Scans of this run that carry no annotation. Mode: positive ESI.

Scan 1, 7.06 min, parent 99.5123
78.9988|169; 87.0034|70; 88.0043|904; 89.0035|227;
97.0100|1000; 97.8924|94; 98.0073|373

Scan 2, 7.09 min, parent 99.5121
78.9970|107; 79.0164|50; 79.9970|59; 87.0040|70;
88.0038|465; 88.0202|100; 91.0114|67; 93.9146|27;
97.0095|1000; 98.0066|273

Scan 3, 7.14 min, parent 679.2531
123.0816|119; 133.0126|96; 141.0878|99; 161.0862|99;
227.1417|119; 253.0589|168; 254.1387|111; 283.1463|128;
337.1031|588; 338.1052|109; 353.2832|99; 365.1371|1000;
366.1400|212; 379.2022|104; 421.2815|96; 451.3349|131;
531.3108|111; 661.4745|106; 675.4713|148; 676.9395|101;
677.3610|123; 677.4744|126

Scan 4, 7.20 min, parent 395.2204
116.9735|224; 126.9675|142; 143.0014|203; 145.0107|123;
158.9961|338; 167.0365|125; 170.9939|147; 174.9914|269;
176.9993|122; 181.0559|156; 184.9837|261; 189.0045|165;
191.0203|131; 199.0271|128; 313.1694|287; 331.1783|500;
333.1708|132; 349.1870|563; 351.1828|172; 367.1980|1000;
368.2029|126; 369.2040|159

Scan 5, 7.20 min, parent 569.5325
75.0265|65; 77.0049|81; 95.0848|65; 99.0631|67;
113.0785|58; 150.0631|42; 182.1260|57; 222.0827|48;
253.1007|46; 267.1202|54; 282.2932|54; 283.2827|80;
313.2417|43; 313.2741|51; 365.1286|47; 503.8472|47;
552.4484|56; 566.3513|60; 566.3679|58; 567.2781|66;
567.4153|53; 569.5323|1000

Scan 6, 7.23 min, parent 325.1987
80.9470|134; 81.0746|123; 83.0861|94; 115.9641|158;
121.0644|102; 121.1040|91; 138.0679|91; 183.9822|102;
192.8734|289; 193.1240|104; 209.8726|115; 217.8876|99;
233.9000|99; 251.9245|136; 257.1315|99; 269.2594|104;
281.9012|88; 284.2901|115; 286.2755|102; 307.3035|94;
323.1470|171; 325.1972|1000

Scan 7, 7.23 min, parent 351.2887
85.0478|112; 105.0353|61; 148.9968|110; 149.0567|83;
150.1025|67; 152.9607|94; 154.0205|112; 159.9913|58;
161.1374|61; 167.1197|72; 170.9990|70; 186.9970|74;
198.1069|81; 213.1260|74; 219.1424|67; 241.0665|74;
295.2758|110; 307.3041|99; 313.2824|112; 333.2034|74;
349.1551|99; 351.2916|1000

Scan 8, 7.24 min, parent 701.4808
111.0402|37; 131.0494|31; 147.1198|52; 159.1230|34;
163.0748|31; 193.1209|29; 220.0427|28; 227.1362|45;
229.0471|29; 249.1151|29; 275.1786|27; 364.1972|29;
364.2899|31; 377.3261|30; 395.1624|31; 397.1449|34;
399.2231|30; 440.2063|31; 698.4225|127; 699.4250|50;
699.4895|43; 701.4844|1000

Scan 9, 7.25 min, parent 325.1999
93.0722|66; 109.0010|69; 116.9854|64; 121.1002|97;
123.0503|64; 125.9856|59; 135.1142|71; 136.0482|71;
139.1039|68; 192.9884|80; 204.0297|71; 229.1562|64;
251.9096|85; 258.8818|75; 261.8958|267; 274.2003|61;
279.2341|78; 283.2519|61; 285.1103|81; 303.1923|71;
303.9294|59; 325.2005|1000

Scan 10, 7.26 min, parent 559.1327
108.0904|73; 109.1025|114; 111.0378|75; 112.1171|75;
135.0447|73; 144.0502|73; 150.1392|77; 167.1192|79;
175.1411|73; 222.1446|77; 225.0456|106; 225.0642|90;
227.0392|139; 283.1565|73; 355.0710|75; 357.0783|137;
398.3871|81; 427.8419|79; 539.4099|93; 557.1599|86;
557.3914|152; 559.1306|1000

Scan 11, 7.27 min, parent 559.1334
107.0846|100; 111.0623|80; 115.9640|80; 152.0450|93;
157.1027|86; 172.0014|89; 205.0076|77; 205.1234|86;
207.0289|80; 209.0288|86; 225.0452|166; 251.0451|82;
252.8969|93; 252.9788|80; 265.0204|75; 288.0124|77;
327.1721|111; 357.0621|191; 365.0001|75; 373.0992|116;
557.4179|152; 559.1306|1000

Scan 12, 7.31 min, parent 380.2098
116.9845|561; 131.0002|399; 140.9907|365; 142.9936|252;
157.0150|416; 171.0010|427; 174.9907|243; 185.0120|526;
187.0043|344; 189.0054|1000; 191.0033|257; 199.0013|369;
199.0284|519; 203.0251|299; 209.0825|220; 213.0407|290;
223.1055|231; 241.0732|334; 337.1656|554; 339.1859|680;
357.1962|535; 359.1975|224

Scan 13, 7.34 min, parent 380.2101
142.9942|371; 152.9929|271; 153.0221|257; 167.0380|746;
170.9986|377; 172.9921|254; 174.9931|283; 181.0484|280;
185.0115|566; 187.0092|263; 189.0046|977; 199.0293|294;
205.0164|303; 213.0441|337; 237.1165|354; 241.0740|312;
337.1704|723; 339.1798|789; 340.1875|271; 341.1820|363;
357.1937|1000; 359.1951|400

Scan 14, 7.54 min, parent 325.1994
95.0840|115; 97.1091|79; 109.0999|151; 113.0088|94;
135.1166|81; 143.0986|74; 148.9576|119; 176.9696|223;
178.9669|115; 191.0143|77; 193.1961|81; 202.8645|104;
210.8773|77; 213.1105|100; 214.1628|74; 233.8967|98;
236.9999|96; 243.8519|87; 245.8790|77; 261.8955|230;
269.2266|79; 325.2036|1000

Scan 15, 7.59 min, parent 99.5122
78.9988|357; 83.0136|17; 83.9382|42; 88.0039|845;
89.0011|209; 92.9475|35; 97.0096|1000; 97.9557|38;
98.0105|244

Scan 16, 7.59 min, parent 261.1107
120.9453|47; 156.9821|40; 176.9861|47; 192.8702|24;
194.0081|41; 212.8847|47; 217.8862|131; 233.0235|22;
234.8617|34; 236.8910|64; 261.1129|1000

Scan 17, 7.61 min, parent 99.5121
79.0001|85; 80.9975|38; 83.9955|43; 88.0042|428;
89.0019|134; 89.9980|17; 97.0092|1000; 98.0064|391

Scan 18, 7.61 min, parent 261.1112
117.9619|176; 118.9665|99; 130.9168|99; 133.9730|66;
147.1147|60; 162.9082|99; 165.0945|91; 181.1605|102;
184.1053|80; 202.8720|113; 203.8664|49; 210.0138|63;
230.8802|49; 233.9015|151; 234.8940|110; 238.0096|74;
243.0882|88; 251.9243|140; 261.1109|1000

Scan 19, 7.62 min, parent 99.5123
78.9987|25; 79.9947|62; 83.9961|72; 84.9436|23;
87.9681|33; 87.9843|18; 88.0044|594; 89.0022|55;
90.0019|40; 92.9460|38; 93.0045|41; 93.9518|31;
97.0097|1000; 98.0063|144

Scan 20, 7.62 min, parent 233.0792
83.0808|64; 156.0963|128; 183.1017|50; 209.0196|178;
233.0789|1000

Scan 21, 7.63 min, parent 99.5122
83.0867|56; 83.9945|41; 84.9939|48; 88.0037|518;
89.0015|83; 90.0005|48; 92.9476|33; 93.0019|49;
93.0694|59; 96.0140|47; 97.0100|1000; 97.9679|46;
98.0022|198

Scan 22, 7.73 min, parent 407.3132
105.0304|102; 107.0870|115; 126.0655|109; 127.1085|121;
128.1357|78; 134.9944|99; 146.1197|118; 170.9947|143;
173.0152|96; 225.0561|171; 233.0378|84; 240.9996|171;
248.1162|90; 269.1160|130; 274.9671|99; 276.1802|90;
277.0258|84; 323.2724|96; 333.1372|130; 379.7267|96;
405.4250|87; 407.3164|1000

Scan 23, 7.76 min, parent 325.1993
77.0386|82; 93.0723|93; 115.9668|113; 117.9587|83;
123.0404|72; 194.8661|49; 203.8685|124; 210.8836|117;
213.9060|47; 215.8986|76; 220.8773|95; 228.8936|126;
233.9035|47; 243.8880|91; 247.1313|68; 261.8936|252;
262.8956|54; 263.8970|49; 279.9098|118; 280.9062|136;
284.9122|89; 325.2011|1000

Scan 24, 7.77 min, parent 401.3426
81.0683|86; 91.0506|138; 93.0688|79; 95.0863|65;
97.1016|141; 112.0854|95; 123.0436|74; 143.0166|63;
145.1030|78; 147.1214|68; 161.0937|84; 163.0751|155;
175.1092|89; 179.9711|83; 259.0837|61; 291.2716|126;
299.1606|84; 302.2444|65; 384.3289|87; 395.9758|60;
399.3017|60; 401.3465|1000

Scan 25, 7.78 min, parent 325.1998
77.0059|55; 115.9630|58; 117.0640|67; 133.9793|58;
160.0089|57; 164.9860|68; 167.0922|87; 169.1382|63;
178.9969|67; 193.8778|55; 213.8783|53; 222.8448|55;
223.1379|58; 228.8932|110; 238.8797|53; 239.1219|63;
253.1058|75; 261.8953|321; 263.8934|100; 273.1648|60;
279.9081|73; 325.2008|1000

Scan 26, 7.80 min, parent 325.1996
117.9582|141; 137.0572|93; 160.1191|101; 187.0399|107;
191.1795|93; 191.8716|104; 192.8721|324; 201.9977|90;
215.0279|93; 215.8874|189; 225.0424|130; 228.8913|144;
245.8764|180; 249.8837|113; 256.8708|101; 261.8946|155;
263.8978|113; 281.8931|96; 283.1185|121; 285.2567|93;
293.0461|99; 325.1982|1000

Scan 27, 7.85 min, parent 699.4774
99.0777|73; 119.0678|64; 176.9944|60; 177.0811|55;
182.0900|52; 186.1239|171; 201.9886|58; 215.1055|55;
223.0972|64; 254.9872|54; 313.1328|52; 339.1382|58;
359.1624|64; 368.3133|91; 368.6951|73; 385.2461|69;
391.2064|99; 455.3602|69; 527.2461|57; 597.0538|57;
697.4175|414; 699.4710|1000

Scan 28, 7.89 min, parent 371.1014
77.0031|359; 91.0559|182; 92.0602|209; 94.9790|173;
95.0150|386; 97.0672|209; 113.0304|150; 177.1343|195;
190.0965|218; 221.1586|191; 250.9684|155; 252.9540|159;
267.0012|405; 268.9800|405; 281.0522|318; 285.0128|1000;
304.0218|159; 314.1283|205; 331.3077|427; 349.3222|168;
355.0733|641; 357.0681|214

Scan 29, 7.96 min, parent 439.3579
81.0754|53; 93.0710|56; 109.0632|53; 111.1168|59;
127.0753|42; 133.0517|45; 135.1166|42; 158.0754|48;
163.1316|47; 165.1269|57; 169.0157|42; 173.0063|51;
173.1301|50; 189.1617|43; 192.1771|45; 215.1447|42;
237.1160|73; 273.1825|42; 303.1590|45; 344.2578|48;
437.3542|83; 439.3552|1000

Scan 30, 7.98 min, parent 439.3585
97.1029|111; 100.0491|83; 105.0749|85; 107.0828|83;
109.0995|90; 135.0804|78; 137.0590|102; 143.0824|92;
149.0637|218; 149.0972|177; 149.1365|80; 165.1330|78;
171.1170|78; 191.1789|123; 195.1322|140; 210.0878|92;
249.1474|83; 273.1882|85; 310.3130|95; 329.2526|85;
437.1907|113; 439.3529|1000

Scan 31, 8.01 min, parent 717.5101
81.0324|182; 99.0824|270; 117.0901|1000; 135.1143|128;
176.1337|187; 186.1229|487; 195.1075|131; 206.1434|222;
215.1463|139; 233.1730|168; 302.1899|152; 313.1993|182;
367.2737|136; 389.2507|505; 401.1499|136; 445.2818|128;
448.2944|136; 505.3334|612; 619.3964|166; 621.4129|184;
622.4178|203; 679.4886|177

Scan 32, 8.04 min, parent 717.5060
81.0310|570; 99.0787|879; 117.0906|723; 157.1026|1000;
157.1262|245; 173.1191|201; 175.1366|277; 186.1239|586;
215.1599|249; 252.3196|197; 255.1594|229; 291.2229|297;
389.2407|390; 447.2887|879; 505.3378|731; 506.3400|321;
561.3475|349; 619.4045|257; 621.4172|558; 622.4454|257;
679.4554|723; 715.5378|265

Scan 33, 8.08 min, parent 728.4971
81.0297|53; 87.0461|35; 99.0798|55; 117.0912|27;
132.1086|32; 157.1015|31; 167.1317|35; 189.1109|42;
271.1509|36; 337.0965|27; 338.1173|40; 387.2326|35;
389.2418|27; 390.2549|31; 447.3004|57; 505.3420|38;
563.3740|63; 564.4026|35; 721.3891|33; 724.9678|55;
726.4221|32; 728.4985|1000

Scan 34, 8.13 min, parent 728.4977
110.0592|70; 117.0929|170; 153.1288|72; 175.1340|64;
176.7939|66; 181.0856|83; 184.0689|60; 186.1214|57;
216.9827|63; 234.8360|54; 251.1410|67; 262.2536|72;
281.2500|54; 291.2165|58; 309.2283|58; 315.2169|79;
337.1053|367; 401.2469|57; 563.4023|61; 570.4760|66;
621.4180|101; 728.4942|1000

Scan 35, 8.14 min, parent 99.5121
79.0000|140; 88.0035|595; 89.0046|213; 90.0023|116;
97.0086|1000; 98.0055|195

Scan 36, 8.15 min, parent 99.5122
83.9371|26; 84.9952|37; 88.0037|391; 89.0034|70;
92.9411|31; 97.0092|1000; 98.0062|135

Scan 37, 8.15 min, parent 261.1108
115.9636|183; 116.9707|89; 148.9585|193; 160.9638|146;
172.0982|239; 192.8750|94; 202.8727|150; 202.9849|131;
212.8806|169; 230.8894|131; 231.8672|174; 236.8982|169;
238.8694|272; 251.9072|122; 253.9081|164; 256.8974|193;
261.1146|1000

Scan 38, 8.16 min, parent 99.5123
78.9988|194; 79.9995|63; 80.9302|51; 83.9980|41;
88.0036|367; 89.0038|156; 89.9279|47; 90.0001|85;
93.0019|80; 96.0156|58; 97.0091|1000; 98.0033|64

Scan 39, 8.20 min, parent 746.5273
81.0301|403; 81.0754|244; 97.1064|244; 99.0791|363;
115.0746|617; 117.0925|592; 142.0847|229; 157.1019|667;
182.9918|279; 186.1264|657; 215.1452|343; 233.1196|303;
244.1662|224; 261.1354|229; 349.2575|269; 389.2547|498;
447.2926|1000; 505.3297|682; 563.3791|318; 679.4630|587;
737.5035|721; 744.8757|458

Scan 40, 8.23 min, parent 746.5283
81.0322|287; 117.0905|516; 157.1025|265; 175.1332|135;
186.1252|1000; 233.1738|277; 313.2020|203; 389.2521|150;
447.2948|483; 448.3026|163; 505.3364|304; 506.3353|227;
563.3807|419; 621.4126|221; 622.4187|171; 679.4568|166;
680.4561|203; 687.1301|156; 737.5028|132; 738.5236|165;
743.4635|145; 744.8371|298

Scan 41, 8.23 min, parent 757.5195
87.0440|13; 99.0814|27; 111.0826|16; 146.0795|16;
157.0892|18; 173.1080|14; 178.9981|20; 186.1221|16;
239.0908|24; 249.1121|17; 273.1898|15; 331.2101|17;
343.2011|18; 387.1936|15; 391.2660|14; 460.1492|15;
485.4290|17; 503.2790|16; 522.3419|16; 621.4045|29;
753.9861|26; 757.5178|1000

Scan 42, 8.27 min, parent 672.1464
81.0307|1000; 87.0453|417; 99.0815|359; 108.0866|672;
115.0748|722; 117.0925|780; 137.1067|305; 138.1066|313;
166.1281|189; 173.1334|208; 175.1343|274; 233.1737|425;
253.1250|228; 264.2704|344; 273.1940|243; 407.2963|243;
505.3278|382; 506.3466|189; 512.4966|193; 563.3760|297;
564.3774|232; 621.4123|251

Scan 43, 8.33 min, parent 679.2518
81.0347|127; 117.0920|120; 127.0343|91; 166.1242|106;
186.1276|317; 193.7781|110; 244.1660|144; 248.1700|91;
313.2006|154; 324.9909|120; 337.1028|577; 342.2277|91;
365.1344|1000; 366.1469|129; 423.3521|97; 438.2940|156;
447.3090|110; 467.8104|250; 488.3348|93; 496.3253|207;
663.4404|85; 677.4717|195

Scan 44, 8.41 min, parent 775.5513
81.0311|557; 87.0387|202; 99.0792|214; 101.0958|164;
117.0919|1000; 157.1024|324; 175.1327|397; 177.1214|176;
186.1267|403; 206.1396|256; 215.1497|311; 233.1765|216;
244.1660|227; 331.2196|183; 389.2537|552; 429.2890|168;
447.2932|865; 505.3301|427; 506.3409|250; 621.4135|529;
679.4655|326; 737.5103|212

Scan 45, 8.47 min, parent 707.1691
115.0791|40; 175.1401|46; 282.0499|48; 299.0602|53;
312.1481|38; 355.0795|71; 356.0713|39; 357.0726|88;
359.0227|41; 365.1359|330; 366.1472|96; 371.1058|60;
372.1056|82; 373.0907|52; 432.0890|47; 447.1163|53;
503.2366|38; 686.7908|54; 687.4771|51; 704.7202|38;
705.3726|40; 707.1685|1000

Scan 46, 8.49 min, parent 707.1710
81.0716|151; 173.1359|126; 211.1380|160; 212.1523|126;
214.8897|151; 225.0454|198; 271.0246|126; 285.0273|126;
299.0400|135; 318.1724|129; 343.0119|132; 345.0789|123;
358.9270|126; 361.2787|126; 365.1367|1000; 366.1268|274;
369.3577|148; 373.0949|182; 591.2276|135; 591.4579|129;
687.1207|123; 707.1641|720

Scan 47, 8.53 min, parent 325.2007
114.1342|177; 133.9753|207; 148.9710|187; 165.0914|182;
203.0742|207; 207.0084|197; 210.8827|187; 215.8964|325;
220.8676|236; 229.8890|177; 230.8774|488; 243.8879|547;
249.1362|207; 252.9141|182; 261.8958|1000; 263.8891|236;
269.1403|266; 279.9033|596; 280.9105|276; 281.9017|458;
306.0815|192; 325.2016|941

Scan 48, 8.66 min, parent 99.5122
78.9987|164; 83.9976|55; 84.9450|36; 84.9941|56;
88.0042|646; 89.0025|104; 93.0011|102; 94.0031|84;
97.0094|1000; 97.9549|40; 98.0093|212

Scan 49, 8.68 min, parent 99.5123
78.9984|139; 80.0017|41; 83.9949|44; 88.0048|257;
89.0014|194; 97.0092|1000; 97.0497|49; 97.9526|44;
98.0100|43

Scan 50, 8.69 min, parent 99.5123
78.9994|69; 80.0056|16; 83.9989|65; 88.0038|492;
89.0015|69; 97.0094|1000; 98.0061|234

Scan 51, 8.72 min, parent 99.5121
78.9987|113; 83.0504|34; 83.0701|37; 83.9934|30;
84.9486|32; 88.0029|379; 88.0506|14; 89.0019|104;
93.0015|33; 96.8567|33; 97.0098|1000; 97.9520|32;
98.0102|38

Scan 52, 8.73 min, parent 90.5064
79.9983|406; 88.0034|1000

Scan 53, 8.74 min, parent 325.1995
118.9625|128; 202.8685|244; 210.8871|170; 215.8848|177;
220.8653|138; 228.8938|305; 230.8603|155; 233.9085|150;
236.1700|123; 243.8844|286; 245.8768|121; 259.9069|195;
261.8904|581; 262.8888|123; 263.8914|118; 277.2956|99;
277.9131|130; 279.9052|468; 281.9029|249; 304.0067|103;
323.2702|101; 325.2027|1000

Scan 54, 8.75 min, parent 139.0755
79.0203|83; 84.0246|74; 95.0522|71; 98.0629|112;
116.9735|173; 125.9603|135; 127.9570|76; 139.0776|1000

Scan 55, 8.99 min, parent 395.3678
83.0840|239; 95.0875|284; 117.0682|132; 125.1317|171;
131.0859|158; 133.1012|335; 134.0957|255; 135.1116|132;
139.1490|171; 145.1027|274; 149.1336|139; 159.1179|306;
173.1358|126; 201.1648|226; 255.2145|187; 259.1736|135;
281.1490|126; 311.1494|168; 339.1158|126; 345.9474|129;
351.8357|168; 395.3717|1000

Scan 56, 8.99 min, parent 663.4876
87.0434|68; 95.0836|72; 148.9403|56; 165.0514|48;
175.1308|70; 213.1383|50; 289.0923|52; 308.1174|52;
327.0764|234; 334.2363|52; 383.1396|355; 411.3690|54;
439.2050|290; 495.2610|138; 551.3278|191; 552.3360|51;
576.4466|84; 577.4620|66; 592.3792|47; 607.3963|226;
608.3951|183; 663.4898|1000

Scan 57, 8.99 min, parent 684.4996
87.0433|252; 99.0798|298; 101.0583|60; 101.0945|114;
108.0862|496; 115.0748|274; 116.0771|53; 117.0911|1000;
119.0874|63; 137.0562|48; 137.1067|273; 147.1180|76;
157.1256|98; 166.1318|170; 175.1349|497; 176.1326|43;
204.1541|53; 233.1752|236; 291.2147|103; 349.2665|61;
367.2698|66; 425.3084|53

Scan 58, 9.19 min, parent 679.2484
87.0432|206; 89.0639|72; 99.0795|203; 108.0842|301;
115.0734|179; 117.0913|481; 137.1059|163; 157.1247|90;
175.1322|470; 233.1781|122; 291.2181|95; 337.1056|540;
338.1099|103; 365.1389|1000; 366.1366|245; 395.3619|78;
399.2291|68; 435.2922|228; 590.4780|164; 647.8818|68;
677.4383|85; 677.5083|938

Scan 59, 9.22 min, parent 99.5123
78.9996|147; 82.0659|79; 88.0047|488; 88.1027|56;
89.0017|192; 92.9458|20; 97.0096|1000; 97.9554|25;
98.0062|358

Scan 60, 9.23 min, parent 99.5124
83.9992|95; 84.9488|103; 88.0043|613; 89.0020|239;
92.9974|33; 97.0093|1000; 97.0317|133; 98.0073|101

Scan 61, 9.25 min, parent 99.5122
76.9335|66; 78.9982|234; 80.9393|81; 83.0513|93;
83.9349|91; 83.9939|29; 88.0052|681; 89.0023|68;
97.0093|1000; 98.0072|68

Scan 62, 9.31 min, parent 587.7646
79.0636|46; 87.0447|410; 97.0639|118; 99.0802|256;
101.0952|60; 108.0855|766; 115.0752|250; 117.0909|1000;
157.1243|215; 165.0950|67; 166.1273|68; 175.1328|326;
176.1339|75; 195.1492|42; 233.1756|95; 264.2664|77;
291.2234|69; 310.3173|50; 365.1375|46; 367.2641|62;
584.4338|43; 585.4407|52

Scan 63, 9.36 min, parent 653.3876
83.0863|32; 92.0454|38; 106.0492|70; 113.1362|36;
117.0932|49; 123.0420|39; 226.8324|36; 239.1823|32;
251.2383|46; 271.1304|32; 308.2695|34; 309.1411|34;
315.1405|42; 337.1057|796; 338.1096|223; 384.1856|36;
395.2944|41; 492.2181|33; 565.8408|39; 597.4876|36;
651.6761|50; 653.3882|1000

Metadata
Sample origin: Homo sapiens
Instrument: maXis
Study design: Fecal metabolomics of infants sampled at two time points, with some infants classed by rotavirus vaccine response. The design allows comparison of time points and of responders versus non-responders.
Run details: extract: ethanol extraction; clinical group: rotavirus vaccine non-responder; recent antibiotic use: <1 month; material: stool
Study: CMI - UVA Fecal Metabolomics 10.11.2018
